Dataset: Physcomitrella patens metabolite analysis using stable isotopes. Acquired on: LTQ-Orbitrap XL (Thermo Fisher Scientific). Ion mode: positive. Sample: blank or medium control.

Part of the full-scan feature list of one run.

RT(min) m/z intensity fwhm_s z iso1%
41.26 356.243 5.0e3 54 - -
41.26 706.437 4.9e3 44 - -
41.26 518.369 4.7e3 80 - -
41.26 186.981 4.6e3 21 - -
41.26 618.421 4.5e3 66 - -
41.26 489.325 4.4e3 45 - -
41.26 407.247 4.3e3 13 - -
41.26 600.374 4.3e3 74 - -
41.26 183.138 4.2e3 29 - -
41.26 500.358 4.2e3 31 - -
41.26 546.291 4.1e3 42 - -
41.26 188.631 4.1e3 13 - -
41.26 180.990 3.9e3 27 - -
41.26 282.251 3.9e3 69 - -
41.26 313.165 3.9e3 11 - -
41.26 355.212 3.7e3 24 - -
41.26 720.417 3.7e3 47 - -
41.26 290.160 3.5e3 34 - -
41.26 188.618 3.3e3 30 - -
41.31 199.169 6.4e3 16 - -
41.31 309.206 6.3e3 496 - -
41.31 179.107 5.5e3 296 - -
41.31 251.164 4.5e3 46 - -
41.31 636.359 4.0e3 96 - -
41.31 479.305 3.9e3 29 - -
41.35 217.180 1.0e4 11 - -
41.35 129.127 7.5e3 13 - -
41.35 225.185 4.9e3 71 - -
41.35 572.379 4.1e3 18 - -
41.35 392.301 3.5e3 26 - -
41.40 243.195 7.7e3 32 - -
41.40 476.358 5.8e3 449 - -
41.40 357.191 5.1e3 50 - -
41.40 516.281 4.6e3 200 - -
41.40 678.406 4.3e3 93 - -
41.40 546.400 4.0e3 21 - -
41.40 622.416 4.0e3 29 - -
41.44 269.138 4.5e3 87 - -
41.49 285.242 1.2e4 22 - -
41.49 227.201 4.8e3 30 - -
41.49 171.138 4.3e3 44 - -
41.49 694.437 4.3e3 59 - -
41.53 278.248 1.5e4 24 - -
41.53 271.190 6.9e3 76 - -
41.53 345.191 3.4e3 24 - -
41.53 199.133 3.4e3 35 - -
41.58 530.296 5.6e3 523 - -
41.58 606.421 4.7e3 30 - -
41.58 521.315 4.4e3 97 - -
41.58 281.211 3.9e3 19 - -
41.58 146.980 3.6e3 19 - -
41.62 330.300 1.5e4 22 - -
41.62 489.257 6.6e3 325 - -
41.62 197.154 4.6e3 191 - -
41.62 484.327 4.5e3 102 - -
41.67 660.432 4.0e3 37 - -
41.67 435.278 3.8e3 19 - -
41.67 225.061 3.6e3 43 - -
41.71 454.293 9.9e3 13 - -
41.71 215.128 8.3e3 588 - -
41.71 448.327 6.9e3 726 - -
41.71 512.273 5.9e3 203 - -
41.71 403.233 5.1e3 216 - -
41.76 241.143 6.9e3 288 - -
41.76 676.427 5.8e3 165 - -
41.76 373.098 5.3e3 142 - -
41.76 708.417 4.3e3 77 - -
41.76 581.345 4.2e3 103 - -
41.76 648.359 3.9e3 35 - -
41.76 590.317 3.8e3 27 - -
41.76 398.290 3.7e3 32 - -
41.76 638.375 3.4e3 19 - -
41.80 544.312 5.7e3 483 - -
41.80 514.301 5.1e3 123 - -
41.80 139.112 4.5e3 62 - -
41.80 535.331 4.5e3 19 - -
41.80 344.316 4.3e3 19 - -
41.85 329.232 4.7e3 56 - -
41.89 315.253 5.8e3 32 - -
41.89 680.385 4.7e3 35 - -
41.89 314.233 4.4e3 22 - -
41.94 325.256 6.4e3 598 - -
41.98 315.180 3.8e3 56 - -
41.98 322.186 3.4e3 24 - -
42.03 255.232 5.6e3 46 - -
42.03 464.249 4.4e3 22 - -
42.03 560.307 4.4e3 62 - -
42.03 342.227 3.6e3 22 - -
42.07 198.416 6.7e3 19 - -
42.07 564.302 5.7e3 54 - -
42.07 404.301 5.5e3 267 - -
42.07 369.264 5.1e3 62 - -
42.07 588.411 4.7e3 46 - -
42.07 582.348 4.6e3 27 - -
42.07 676.390 4.6e3 80 - -
42.07 401.217 4.4e3 16 - -
42.07 519.336 4.3e3 43 - -
42.07 243.195 4.1e3 16 - -
42.07 489.325 3.9e3 27 - -
42.07 636.359 3.7e3 16 - -
